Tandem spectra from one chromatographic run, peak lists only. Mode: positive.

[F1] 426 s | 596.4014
{"ions": [[184.073, 100], [438.317, 34], [104.105, 20], [392.882, 16], [124.997, 16], [95.055, 12], [304.040, 11], [473.304, 11], [286.092, 11], [333.046, 11], [139.115, 11], [527.268, 11], [142.119, 10], [218.016, 10], [593.366, 10], [193.054, 10], [228.952, 10], [579.319, 10], [303.115, 10], [501.283, 10], [133.090, 9], [395.328, 9], [137.071, 9], [174.052, 9], [464.304, 9], [528.256, 9], [535.248, 9], [313.183, 9]]}

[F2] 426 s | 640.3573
{"ions": [[184.072, 100], [341.304, 98], [216.116, 38], [342.666, 24], [483.369, 24], [311.266, 23], [185.086, 23], [578.380, 23], [366.204, 22], [198.145, 22], [340.217, 21], [109.108, 20], [156.135, 20], [350.890, 20], [310.315, 19], [298.269, 19], [218.144, 18], [501.332, 18], [505.381, 18], [199.121, 18], [333.173, 18], [342.295, 18], [346.153, 18], [421.262, 18], [478.326, 18], [479.300, 18], [574.343, 18], [158.968, 17]]}

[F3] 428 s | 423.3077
{"ions": [[363.270, 100], [157.101, 86], [364.265, 85], [195.115, 44], [211.146, 26], [197.130, 25], [181.106, 20], [355.216, 20], [111.080, 19], [215.184, 19], [151.148, 19], [243.132, 19], [221.136, 19], [225.162, 18], [133.104, 18], [155.003, 18], [145.112, 18], [155.080, 18], [213.159, 18], [214.172, 17], [293.229, 17], [142.076, 17], [209.144, 17], [378.306, 17], [184.078, 16], [203.915, 16], [249.168, 16], [379.317, 16]]}

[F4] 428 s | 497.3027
{"ions": [[437.265, 100], [438.274, 39], [495.351, 37], [285.137, 29], [409.271, 27], [137.136, 23], [325.187, 22], [107.088, 21], [183.139, 20], [145.105, 20], [163.074, 20], [221.098, 18], [163.097, 18], [209.126, 17], [409.215, 17], [189.167, 17], [425.263, 17], [176.976, 17], [292.193, 17], [329.240, 17], [351.222, 16], [227.894, 16], [258.227, 16], [494.299, 16], [223.130, 15], [238.149, 15], [259.046, 15], [370.233, 15]]}

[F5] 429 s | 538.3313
{"ions": [[437.266, 100], [184.072, 46], [438.268, 25], [104.104, 17], [536.407, 14], [436.262, 12], [353.235, 12], [61.033, 11], [325.181, 11], [137.054, 10], [209.109, 10], [337.232, 10], [424.102, 10], [161.133, 10], [281.148, 10], [209.163, 10], [208.002, 9], [247.086, 9], [298.184, 9], [175.127, 9], [314.286, 9], [343.182, 9], [455.275, 9], [210.057, 9], [440.275, 9], [447.331, 9], [125.002, 9], [284.213, 9]]}

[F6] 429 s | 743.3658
{"ions": [[483.367, 100], [484.369, 39], [485.382, 18], [217.112, 10], [683.385, 9], [184.073, 8], [143.071, 7], [368.229, 7], [320.220, 6], [498.318, 6], [359.705, 6], [115.074, 6], [481.350, 6], [218.037, 6], [253.103, 6], [560.369, 6], [126.055, 6], [363.255, 5], [200.950, 5], [341.307, 5], [125.060, 5], [349.177, 5], [480.303, 5], [675.431, 5], [461.269, 5], [481.503, 5], [609.153, 5], [139.079, 5]]}

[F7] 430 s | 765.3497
{"ions": [[505.349, 100], [283.015, 74], [184.071, 39], [506.353, 35], [523.343, 28], [763.396, 22], [443.244, 22], [341.312, 22], [284.017, 18], [506.396, 18], [156.021, 18], [480.961, 18], [314.103, 18], [342.195, 16], [222.096, 15], [288.923, 15], [631.412, 15], [504.331, 15], [483.377, 15], [467.388, 14], [474.233, 14], [708.546, 14], [248.147, 13], [487.319, 13], [563.393, 12], [302.007, 12], [316.300, 12], [590.316, 12]]}

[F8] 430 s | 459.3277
{"ions": [[399.290, 100], [109.102, 28], [400.296, 21], [173.131, 21], [401.297, 19], [271.220, 17], [381.269, 17], [218.137, 16], [156.145, 16], [163.120, 16], [157.103, 15], [225.042, 15], [175.140, 15], [335.659, 15], [457.285, 14], [285.184, 14], [441.290, 14], [287.208, 14], [198.992, 14], [199.147, 13], [286.222, 13], [324.881, 13], [423.287, 13], [345.254, 13], [384.283, 13], [167.040, 13], [175.082, 13], [200.939, 13]]}

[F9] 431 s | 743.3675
{"ions": [[483.369, 100], [484.374, 30], [485.371, 20], [482.353, 18], [532.373, 18], [473.554, 18], [143.074, 16], [217.048, 15], [149.100, 14], [95.086, 14], [537.325, 14], [253.072, 13], [336.061, 13], [184.073, 13], [369.116, 13], [723.223, 13], [199.106, 13], [670.378, 13], [686.390, 13], [350.205, 12], [686.087, 12], [185.081, 12], [426.780, 12], [497.131, 12], [616.412, 12], [219.135, 12], [385.077, 12], [662.374, 12]]}

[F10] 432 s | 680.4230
{"ions": [[184.073, 100], [185.077, 16], [497.398, 14], [552.499, 12], [678.447, 12], [258.163, 10], [534.494, 10], [648.875, 10], [455.263, 10], [256.162, 9], [677.453, 9], [405.295, 9], [323.119, 9], [535.500, 9], [419.273, 8], [495.323, 8], [659.320, 8], [206.052, 8], [104.105, 8], [227.105, 8], [219.105, 7], [328.987, 7], [431.178, 7], [570.341, 7], [223.062, 7], [383.193, 7], [402.695, 7], [464.365, 7]]}

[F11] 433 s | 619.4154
{"ions": [[184.072, 100], [278.891, 48], [196.097, 44], [116.068, 33], [465.310, 33], [239.063, 31], [351.268, 30], [213.111, 29], [238.039, 28], [317.219, 28], [324.699, 28], [182.115, 27], [292.208, 27], [601.594, 27], [417.238, 26], [489.291, 26], [262.911, 26], [233.085, 25], [557.319, 25], [551.170, 24], [617.479, 24], [133.104, 24], [399.201, 24], [605.315, 24], [397.176, 23], [444.923, 23], [357.148, 22], [617.232, 22]]}

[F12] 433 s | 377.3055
{"ions": [[157.100, 100], [158.103, 36], [129.067, 27], [159.121, 27], [155.083, 24], [147.118, 23], [280.216, 20], [142.075, 18], [184.075, 18], [106.074, 18], [277.185, 18], [124.119, 17], [107.085, 16], [182.115, 16], [214.039, 16], [183.111, 16], [145.962, 15], [185.135, 15], [210.138, 15], [227.147, 15], [135.119, 15], [195.112, 14], [212.154, 14], [368.020, 14], [116.065, 13], [361.244, 13], [186.138, 13], [230.930, 12]]}

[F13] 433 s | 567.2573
{"ions": [[565.376, 100], [184.072, 93], [565.330, 84], [141.162, 70], [375.210, 64], [443.267, 63], [505.344, 63], [393.263, 59], [431.222, 58], [287.157, 57], [321.233, 55], [235.000, 54], [240.981, 54], [122.065, 52], [130.052, 52], [478.335, 50], [502.226, 50], [120.079, 49], [378.416, 49], [395.219, 48], [424.221, 48], [450.195, 48], [525.170, 48], [254.052, 47], [295.226, 47], [213.166, 46], [383.852, 46], [496.311, 46]]}

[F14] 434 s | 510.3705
{"ions": [[104.108, 100], [184.072, 73], [341.301, 24], [253.122, 18], [367.324, 18], [199.034, 17], [339.359, 17], [166.063, 16], [464.373, 16], [471.357, 16], [125.002, 16], [467.322, 16], [469.300, 16], [389.191, 15], [140.959, 15], [322.661, 15], [335.189, 15], [370.337, 14], [220.941, 14], [404.850, 14], [158.109, 14], [409.360, 14], [417.229, 14], [225.069, 13], [372.246, 13], [104.038, 13], [121.099, 13], [185.072, 13]]}

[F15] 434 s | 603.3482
{"ions": [[445.265, 100], [330.899, 46], [451.271, 39], [488.310, 39], [366.703, 36], [473.305, 36], [424.131, 34], [272.020, 33], [447.285, 33], [583.322, 33], [184.061, 32], [227.047, 32], [259.270, 32], [285.066, 31], [446.268, 31], [451.225, 31], [600.383, 31], [227.194, 30], [316.134, 30], [490.315, 30], [362.326, 30], [387.317, 30], [195.061, 29], [340.294, 29], [253.097, 28], [389.191, 28], [121.097, 28], [197.079, 28]]}

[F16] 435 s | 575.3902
{"ions": [[573.356, 100], [369.334, 48], [291.191, 47], [105.108, 46], [271.148, 43], [297.250, 41], [387.262, 41], [435.075, 41], [132.100, 40], [354.917, 40], [175.056, 39], [185.078, 39], [363.278, 39], [288.930, 39], [310.137, 39], [293.195, 37], [343.208, 37], [266.027, 37], [261.129, 35], [417.180, 35], [515.308, 35], [463.186, 34], [331.120, 33], [340.302, 33], [219.102, 33], [365.306, 33], [477.330, 33], [181.114, 32]]}

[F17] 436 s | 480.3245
{"ions": [[184.072, 100], [308.333, 81], [125.003, 64], [90.964, 50], [427.211, 50], [319.687, 46], [169.099, 45], [414.810, 44], [365.192, 43], [104.108, 42], [316.170, 41], [319.285, 41], [135.116, 40], [331.182, 40], [376.038, 39], [363.088, 38], [478.351, 38], [138.068, 38], [271.168, 38], [289.082, 38], [313.148, 38], [107.084, 37], [429.303, 36], [179.068, 35], [211.036, 35], [321.258, 35], [331.298, 35], [327.336, 34]]}

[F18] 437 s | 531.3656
{"ions": [[459.249, 100], [339.289, 100], [192.005, 58], [473.300, 57], [529.326, 54], [104.106, 47], [460.248, 36], [340.296, 35], [194.999, 31], [474.304, 31], [441.245, 30], [529.370, 29], [211.113, 28], [145.042, 26], [195.131, 26], [440.087, 26], [465.313, 26], [120.963, 25], [490.294, 25], [134.086, 24], [330.964, 22], [488.328, 22], [111.043, 21], [263.188, 21], [430.292, 21], [233.181, 21], [527.337, 21], [176.991, 20]]}

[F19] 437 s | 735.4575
{"ions": [[184.072, 100], [226.950, 93], [535.411, 74], [457.221, 62], [300.146, 62], [508.348, 62], [302.239, 61], [513.283, 61], [496.265, 60], [518.097, 59], [225.108, 58], [502.202, 58], [250.148, 56], [304.245, 56], [313.084, 56], [201.018, 55], [619.368, 54], [289.158, 53], [568.340, 51], [717.389, 51], [196.172, 50], [311.252, 50], [279.229, 49], [263.097, 48], [717.458, 48], [305.914, 47], [455.292, 47], [466.872, 47]]}

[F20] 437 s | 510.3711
{"ions": [[104.107, 100], [184.072, 83], [339.290, 35], [469.322, 20], [341.305, 18], [340.285, 17], [265.242, 15], [147.118, 14], [364.739, 14], [153.131, 13], [469.363, 13], [105.071, 13], [370.367, 13], [467.359, 13], [133.079, 12], [357.019, 12], [104.129, 12], [383.242, 11], [214.977, 11], [508.348, 11], [367.325, 11], [270.156, 11], [290.932, 11], [432.111, 11], [495.296, 11], [327.138, 10], [385.286, 10], [436.358, 10]]}

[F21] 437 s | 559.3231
{"ions": [[236.163, 100], [481.166, 85], [294.125, 81], [97.103, 80], [156.980, 80], [416.241, 77], [460.278, 75], [301.102, 72], [288.918, 71], [384.162, 71], [394.142, 71], [104.111, 70], [231.008, 70], [293.140, 70], [479.226, 70], [381.293, 67], [539.300, 67], [333.202, 66], [339.043, 66], [176.989, 65], [250.010, 65], [368.278, 65], [283.017, 63], [400.186, 63], [400.346, 63], [445.069, 63], [533.171, 62], [354.099, 61]]}

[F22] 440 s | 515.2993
{"ions": [[375.292, 100], [145.061, 95], [269.122, 94], [275.117, 93], [146.997, 91], [485.242, 90], [206.116, 88], [104.100, 87], [267.047, 81], [451.284, 79], [469.282, 79], [122.102, 78], [151.045, 76], [477.327, 76], [383.261, 73], [289.064, 72], [225.113, 70], [231.204, 70], [276.174, 70], [269.184, 69], [173.055, 67], [286.991, 67], [281.084, 64], [411.237, 64], [177.017, 63], [185.001, 61], [469.326, 60], [513.394, 60]]}

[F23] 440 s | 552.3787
{"ions": [[184.071, 100], [343.217, 8], [369.337, 8], [156.135, 8], [197.131, 7], [191.131, 7], [150.026, 7], [104.109, 7], [150.060, 7], [483.354, 7], [156.099, 6], [263.239, 6], [167.073, 6], [213.084, 6], [291.152, 6], [308.928, 6], [313.284, 6], [477.236, 6], [203.120, 6], [265.186, 6], [115.057, 6], [550.387, 6], [265.147, 6], [134.097, 6], [467.375, 6], [251.061, 5], [262.919, 5], [399.855, 5]]}

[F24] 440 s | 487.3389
{"ions": [[279.009, 100], [258.034, 90], [119.045, 84], [331.217, 82], [164.118, 80], [197.137, 80], [320.105, 79], [300.994, 78], [445.248, 78], [95.963, 76], [198.969, 76], [225.030, 75], [285.129, 75], [184.065, 72], [344.909, 71], [104.111, 70], [130.074, 70], [229.084, 70], [343.218, 68], [265.112, 67], [411.237, 67], [191.104, 66], [343.060, 66], [136.935, 65], [368.312, 63], [465.251, 62], [313.281, 61], [459.287, 61]]}

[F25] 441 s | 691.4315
{"ions": [[184.071, 100], [532.344, 76], [566.502, 74], [185.069, 68], [155.016, 65], [300.290, 65], [279.113, 64], [335.117, 61], [656.373, 60], [404.914, 57], [302.024, 56], [425.222, 55], [625.445, 55], [376.331, 54], [251.169, 53], [448.299, 52], [624.368, 52], [472.380, 51], [629.323, 51], [268.115, 50], [285.073, 50], [333.155, 50], [435.298, 50], [574.372, 50], [310.010, 49], [424.327, 49], [547.390, 49], [244.113, 46]]}

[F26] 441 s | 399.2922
{"ions": [[104.107, 100], [184.073, 88], [161.093, 63], [337.202, 63], [240.115, 60], [255.210, 58], [125.004, 56], [95.088, 54], [123.080, 51], [239.234, 51], [121.064, 49], [340.345, 49], [235.054, 48], [120.081, 46], [257.309, 46], [335.206, 46], [345.039, 46], [175.032, 45], [320.088, 44], [158.966, 43], [318.002, 43], [265.738, 42], [279.236, 41], [317.150, 41], [267.174, 40], [384.381, 40], [149.128, 38], [301.171, 37]]}

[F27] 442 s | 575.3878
{"ions": [[184.085, 100], [573.359, 80], [241.051, 58], [378.128, 55], [294.313, 54], [221.110, 53], [445.283, 52], [291.146, 51], [341.310, 49], [176.990, 48], [285.116, 48], [104.111, 45], [236.923, 44], [237.115, 44], [329.160, 44], [381.308, 43], [297.088, 42], [503.353, 42], [504.210, 42], [391.290, 42], [217.987, 41], [515.312, 41], [299.030, 39], [251.961, 39], [344.913, 39], [515.343, 39], [399.112, 38], [220.926, 37]]}

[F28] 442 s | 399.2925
{"ions": [[159.115, 100], [185.124, 60], [97.098, 58], [225.153, 53], [226.949, 52], [203.146, 50], [204.160, 49], [211.965, 45], [253.186, 43], [267.123, 43], [110.972, 42], [132.089, 42], [175.107, 40], [259.944, 40], [287.124, 40], [175.072, 39], [286.264, 39], [254.099, 38], [145.098, 37], [169.011, 37], [199.110, 37], [260.998, 37], [124.996, 36], [153.021, 36], [241.191, 34], [357.234, 34], [363.309, 34], [267.185, 32]]}

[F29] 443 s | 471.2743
{"ions": [[335.018, 100], [469.326, 96], [367.188, 90], [95.084, 85], [411.300, 85], [197.941, 84], [299.068, 84], [299.778, 84], [450.203, 84], [135.114, 82], [390.104, 79], [464.331, 79], [243.043, 78], [281.904, 78], [392.032, 78], [181.122, 75], [149.139, 74], [365.212, 74], [429.172, 74], [328.154, 72], [313.275, 69], [341.107, 69], [355.086, 69], [239.069, 66], [231.910, 65], [271.161, 65], [299.165, 65], [314.273, 65]]}

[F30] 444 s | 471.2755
{"ions": [[469.321, 100], [239.090, 65], [176.114, 61], [317.180, 60], [187.114, 59], [271.158, 58], [257.176, 54], [165.168, 53], [286.106, 53], [405.263, 53], [174.107, 51], [185.016, 51], [227.146, 51], [261.010, 51], [289.069, 50], [184.071, 49], [253.110, 49], [465.344, 49], [353.093, 48], [383.457, 48], [426.302, 48], [107.080, 46], [125.134, 46], [197.132, 45], [413.295, 45], [415.155, 44], [158.994, 43], [385.264, 43]]}

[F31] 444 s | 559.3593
{"ions": [[557.387, 100], [365.337, 99], [333.137, 87], [304.684, 86], [239.127, 84], [207.065, 80], [288.917, 80], [288.099, 77], [333.275, 75], [243.132, 73], [331.146, 72], [337.032, 72], [373.123, 72], [137.099, 71], [457.312, 71], [293.249, 68], [142.086, 67], [516.268, 67], [184.070, 66], [468.078, 66], [220.945, 65], [331.170, 65], [520.278, 65], [149.095, 63], [382.367, 63], [277.212, 62], [206.010, 61], [302.953, 61]]}

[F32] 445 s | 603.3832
{"ions": [[406.875, 100], [181.084, 87], [406.225, 86], [415.162, 84], [397.337, 75], [184.075, 73], [163.110, 71], [473.302, 71], [567.302, 70], [125.062, 69], [162.090, 69], [289.062, 69], [465.287, 69], [465.356, 69], [261.106, 68], [303.201, 68], [536.328, 68], [110.100, 66], [226.951, 66], [543.296, 66], [135.116, 65], [221.119, 65], [323.144, 65], [150.102, 64], [167.181, 64], [262.127, 64], [437.223, 64], [545.311, 62]]}

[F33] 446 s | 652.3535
{"ions": [[467.373, 100], [184.071, 42], [468.374, 26], [267.269, 13], [185.078, 13], [273.137, 11], [250.249, 11], [104.107, 10], [325.308, 10], [539.395, 9], [451.313, 9], [470.854, 9], [515.324, 9], [277.178, 9], [414.153, 9], [437.261, 9], [466.232, 9], [228.128, 9], [445.187, 9], [198.969, 8], [387.117, 8], [439.769, 8], [634.371, 8], [121.064, 8], [421.258, 8], [516.340, 8], [638.322, 8], [289.143, 8]]}

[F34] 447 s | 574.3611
{"ions": [[515.309, 100], [104.107, 48], [516.314, 24], [471.280, 11], [489.294, 10], [369.338, 8], [146.981, 8], [517.307, 7], [572.396, 5], [490.285, 5], [207.996, 4], [105.113, 4], [271.079, 4], [518.317, 4], [435.755, 4], [488.251, 3], [147.986, 3], [215.020, 3], [295.122, 3], [572.364, 3], [139.091, 3], [416.334, 3], [541.335, 3], [240.103, 3], [176.991, 3], [213.128, 3], [370.336, 3], [469.352, 3]]}

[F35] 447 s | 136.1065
{"ions": [[121.087, 100], [120.080, 36], [122.093, 26], [119.071, 24], [93.059, 17], [124.076, 17], [107.065, 14], [134.093, 11], [118.063, 9], [134.109, 5]]}

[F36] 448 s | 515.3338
{"ions": [[289.691, 100], [342.316, 96], [513.350, 92], [365.150, 90], [197.090, 89], [241.119, 86], [308.911, 83], [372.957, 78], [512.325, 76], [287.160, 74], [211.128, 69], [297.215, 68], [125.062, 67], [478.294, 67], [237.103, 65], [311.087, 65], [362.276, 65], [513.308, 65], [226.948, 64], [482.822, 64], [497.357, 64], [340.254, 63], [345.194, 62], [411.710, 62], [451.296, 62], [443.207, 60], [366.170, 59], [422.060, 59]]}

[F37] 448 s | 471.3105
{"ions": [[184.072, 100], [203.120, 71], [155.016, 69], [469.328, 61], [250.007, 60], [325.146, 60], [464.360, 60], [429.092, 57], [243.998, 55], [343.156, 54], [376.103, 54], [241.153, 52], [350.253, 51], [437.377, 51], [131.080, 50], [158.963, 50], [253.151, 49], [237.039, 48], [186.013, 46], [338.197, 44], [361.270, 44], [290.196, 42], [136.929, 42], [191.082, 42], [265.245, 42], [371.183, 42], [223.088, 41], [342.018, 41]]}

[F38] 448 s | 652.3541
{"ions": [[467.370, 100], [184.073, 79], [243.939, 25], [470.387, 23], [468.378, 23], [267.275, 18], [475.313, 16], [650.405, 16], [95.082, 16], [150.078, 16], [281.125, 16], [355.314, 15], [201.111, 14], [354.384, 14], [450.353, 14], [269.064, 13], [166.072, 13], [195.097, 13], [223.130, 13], [229.079, 13], [289.106, 13], [367.195, 13], [424.356, 13], [469.394, 13], [149.094, 13], [120.990, 12], [438.285, 12], [158.961, 12]]}

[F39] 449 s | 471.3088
{"ions": [[469.330, 100], [166.059, 44], [178.092, 40], [252.154, 40], [437.302, 38], [152.986, 37], [246.982, 36], [132.098, 36], [143.084, 36], [185.072, 36], [269.147, 36], [123.082, 35], [129.071, 35], [331.131, 33], [314.283, 32], [184.072, 32], [253.106, 32], [328.193, 32], [361.243, 32], [405.158, 32], [189.046, 31], [264.057, 31], [420.258, 31], [285.224, 30], [339.252, 30], [432.115, 30], [195.083, 28], [221.054, 28]]}

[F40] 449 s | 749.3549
{"ions": [[283.016, 100], [489.356, 91], [289.153, 54], [363.698, 35], [201.159, 34], [349.196, 32], [484.310, 32], [556.404, 32], [475.404, 31], [468.383, 31], [186.116, 30], [286.978, 30], [447.373, 29], [543.375, 29], [706.778, 29], [104.109, 29], [317.253, 29], [385.353, 28], [441.365, 27], [469.335, 27], [508.355, 27], [728.422, 27], [184.068, 27], [256.066, 26], [389.910, 26], [465.119, 26], [507.347, 26], [412.316, 25]]}

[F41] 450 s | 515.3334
{"ions": [[158.958, 100], [186.929, 98], [306.098, 95], [407.284, 95], [464.849, 89], [207.991, 87], [179.174, 86], [309.174, 86], [412.320, 84], [104.105, 83], [272.079, 81], [469.357, 81], [513.413, 81], [356.290, 80], [258.943, 77], [181.079, 75], [272.184, 75], [316.247, 75], [327.191, 75], [97.107, 73], [339.388, 73], [139.112, 72], [494.316, 72], [509.911, 72], [169.031, 70], [245.137, 69], [274.062, 69], [291.116, 69]]}

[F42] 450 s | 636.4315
{"ions": [[184.072, 100], [199.095, 13], [104.105, 13], [158.964, 10], [195.096, 10], [226.949, 10], [523.182, 10], [103.066, 10], [125.004, 9], [636.438, 9], [241.069, 9], [491.303, 9], [495.308, 9], [634.444, 9], [125.060, 9], [465.256, 9], [295.082, 8], [377.308, 8], [87.888, 8], [322.264, 8], [482.319, 8], [506.259, 8], [277.178, 8], [539.395, 8], [107.970, 7], [339.293, 7], [294.098, 7], [303.881, 7]]}

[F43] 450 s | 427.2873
{"ions": [[182.039, 100], [145.104, 86], [197.140, 85], [211.142, 78], [364.283, 78], [131.084, 76], [242.072, 76], [253.192, 76], [137.054, 73], [149.097, 73], [133.099, 70], [251.175, 70], [301.136, 69], [184.073, 68], [282.224, 67], [91.058, 65], [161.100, 65], [255.210, 65], [262.107, 62], [397.178, 62], [425.345, 62], [157.099, 60], [187.147, 60], [247.167, 60], [281.195, 60], [293.232, 60], [135.118, 59], [213.174, 59]]}

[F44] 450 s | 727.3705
{"ions": [[467.370, 100], [468.369, 34], [398.254, 27], [311.246, 25], [184.069, 22], [201.120, 22], [287.966, 22], [451.748, 22], [725.471, 21], [658.444, 21], [267.272, 20], [374.299, 20], [569.403, 20], [468.262, 20], [173.042, 19], [127.073, 19], [251.157, 19], [514.379, 18], [304.902, 18], [419.259, 18], [530.325, 18], [623.371, 18], [345.095, 18], [424.898, 17], [574.348, 17], [583.340, 17], [638.359, 17], [148.010, 17]]}

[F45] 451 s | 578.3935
{"ions": [[184.072, 100], [104.107, 33], [391.187, 12], [125.001, 12], [370.330, 12], [97.064, 11], [120.989, 11], [154.056, 10], [475.230, 10], [207.997, 10], [110.104, 9], [311.119, 9], [95.082, 9], [167.029, 9], [416.233, 9], [141.166, 9], [153.050, 9], [117.036, 9], [313.080, 9], [185.072, 9], [237.115, 9], [466.352, 9], [495.179, 9], [98.983, 8], [245.131, 8], [517.326, 8], [105.065, 8], [368.141, 8]]}

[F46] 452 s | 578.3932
{"ions": [[184.071, 100], [104.106, 56], [395.350, 35], [254.092, 22], [258.108, 22], [311.136, 22], [338.238, 21], [156.103, 20], [163.120, 20], [228.979, 20], [533.097, 20], [335.680, 19], [220.944, 19], [150.051, 18], [271.066, 18], [506.354, 18], [560.400, 18], [229.085, 18], [375.193, 18], [389.325, 18], [125.002, 17], [285.168, 17], [380.190, 17], [504.363, 17], [516.319, 17], [137.024, 17], [441.244, 17], [503.286, 17]]}

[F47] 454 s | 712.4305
{"ions": [[184.071, 100], [525.418, 90], [329.169, 85], [456.317, 77], [401.770, 64], [341.296, 60], [455.145, 59], [366.952, 57], [202.883, 55], [374.135, 55], [524.398, 55], [651.405, 55], [426.155, 54], [243.173, 52], [279.240, 52], [229.918, 49], [273.170, 46], [300.181, 46], [491.345, 46], [507.090, 46], [345.192, 45], [217.944, 44], [580.352, 44], [424.735, 44], [590.439, 44], [198.173, 43], [135.008, 42], [463.290, 42]]}

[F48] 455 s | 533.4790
{"ions": [[278.244, 100], [279.250, 21], [473.298, 12], [531.368, 11], [318.706, 10], [473.392, 8], [235.168, 7], [286.150, 7], [150.127, 7], [223.050, 7], [325.058, 7], [132.992, 6], [120.968, 6], [332.161, 6], [205.145, 6], [104.107, 6], [167.030, 6], [390.292, 6], [212.954, 6], [195.240, 6], [367.684, 6], [206.118, 5], [248.158, 5], [265.129, 5], [441.216, 5], [445.364, 5], [210.141, 5], [201.086, 5]]}

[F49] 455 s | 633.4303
{"ions": [[184.072, 100], [226.951, 68], [378.290, 65], [375.244, 58], [104.109, 57], [377.086, 50], [287.235, 45], [434.291, 44], [302.219, 43], [446.293, 43], [181.058, 42], [317.166, 42], [378.340, 41], [377.232, 40], [516.794, 40], [376.255, 39], [630.399, 39], [133.081, 38], [146.979, 38], [308.909, 37], [405.260, 37], [614.392, 37], [491.380, 37], [331.193, 35], [138.094, 35], [147.082, 35], [489.313, 35], [587.348, 35]]}

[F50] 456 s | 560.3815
{"ions": [[501.330, 100], [104.107, 36], [502.332, 31], [339.285, 9], [503.331, 7], [146.979, 7], [219.129, 6], [249.137, 6], [473.307, 5], [155.015, 5], [306.256, 5], [140.105, 5], [501.218, 5], [509.329, 5], [210.964, 5], [220.120, 5], [303.137, 5], [106.107, 4], [134.998, 4], [313.061, 4], [145.103, 4], [501.418, 4], [288.920, 4], [307.261, 4], [372.262, 4], [220.927, 4], [322.905, 4], [167.087, 4]]}

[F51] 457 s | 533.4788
{"ions": [[278.244, 100], [531.390, 23], [184.069, 19], [500.800, 12], [185.083, 11], [148.076, 10], [345.272, 9], [121.099, 9], [337.203, 9], [279.247, 9], [283.131, 9], [288.683, 9], [210.929, 8], [193.195, 8], [251.192, 8], [258.121, 8], [290.044, 7], [475.331, 7], [320.951, 7], [467.350, 7], [177.010, 7], [242.924, 7], [277.102, 7], [278.907, 7], [474.324, 7], [239.059, 7], [370.317, 7], [93.067, 7]]}

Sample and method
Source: Acropora yongei
Acquired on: maXis
Method: C18 UPLC, positive ESI, maXis Q-TOF
Material: coral tissue extract
Extract: 70% methanol
Title: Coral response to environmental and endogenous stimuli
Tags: coral, bleaching, growth, ontogeny
